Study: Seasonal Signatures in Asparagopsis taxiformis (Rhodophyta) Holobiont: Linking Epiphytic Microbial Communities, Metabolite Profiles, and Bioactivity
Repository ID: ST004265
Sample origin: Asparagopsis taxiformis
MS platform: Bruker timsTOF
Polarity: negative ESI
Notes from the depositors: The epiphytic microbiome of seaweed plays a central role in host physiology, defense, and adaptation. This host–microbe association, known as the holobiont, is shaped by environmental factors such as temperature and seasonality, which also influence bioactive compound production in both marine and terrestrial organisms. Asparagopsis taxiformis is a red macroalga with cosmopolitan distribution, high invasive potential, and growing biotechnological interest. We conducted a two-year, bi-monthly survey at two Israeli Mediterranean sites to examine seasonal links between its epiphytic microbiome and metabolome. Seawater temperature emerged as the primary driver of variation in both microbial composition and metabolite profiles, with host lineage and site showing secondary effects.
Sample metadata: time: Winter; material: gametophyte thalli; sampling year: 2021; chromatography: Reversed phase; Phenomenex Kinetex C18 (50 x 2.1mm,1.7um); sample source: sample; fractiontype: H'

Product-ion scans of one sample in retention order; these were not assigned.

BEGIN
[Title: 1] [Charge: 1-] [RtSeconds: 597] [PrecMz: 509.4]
# Peak m/z	I(rel)
364.2	100
126.9	86
195.1	73
END

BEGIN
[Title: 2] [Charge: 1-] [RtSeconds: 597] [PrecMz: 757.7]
# Peak m/z	I(rel)
283.3	100
284.3	17
473.4	5
116.9	3
474.4	2
285.3	2
END

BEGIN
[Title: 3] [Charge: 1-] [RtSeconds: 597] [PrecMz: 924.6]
# Peak m/z	I(rel)
283.3	100
284.3	18
END

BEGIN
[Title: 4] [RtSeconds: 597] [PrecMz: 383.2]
# Peak m/z	I(rel)
383.4	100
284.3	52
355.3	48
383.2	43
283.3	39
100.9	37
116.9	31
256.2	30
285.3	26
338.3	25
284.3	21
283.2	20
END

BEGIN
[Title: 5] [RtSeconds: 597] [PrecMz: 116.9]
# Peak m/z	I(rel)
116.9	100
100.9	81
END

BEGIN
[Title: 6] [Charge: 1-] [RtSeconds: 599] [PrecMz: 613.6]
# Peak m/z	I(rel)
283.3	100
284.3	14
END

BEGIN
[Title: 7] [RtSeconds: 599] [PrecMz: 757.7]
# Peak m/z	I(rel)
283.3	100
284.3	16
473.4	4
END

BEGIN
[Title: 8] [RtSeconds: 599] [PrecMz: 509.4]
# Peak m/z	I(rel)
113.0	100
126.9	87
END

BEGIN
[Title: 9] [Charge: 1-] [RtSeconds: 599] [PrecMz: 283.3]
# Peak m/z	I(rel)
283.3	100
END

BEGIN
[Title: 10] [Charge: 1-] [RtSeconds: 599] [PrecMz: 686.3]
# Peak m/z	I(rel)
312.3	100
641.6	72
426.3	26
313.3	26
288.3	23
279.2	21
496.3	21
END

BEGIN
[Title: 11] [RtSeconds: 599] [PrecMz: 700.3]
# Peak m/z	I(rel)
312.3	100
641.6	35
476.3	22
642.6	18
314.3	12
369.3	12
496.3	12
516.3	10
313.3	10
517.3	9
265.0	8
456.3	7
305.0	7
576.3	6
283.3	6
313.3	6
653.4	6
126.9	5
END

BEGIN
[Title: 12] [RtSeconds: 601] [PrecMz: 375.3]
# Peak m/z	I(rel)
281.2	100
END
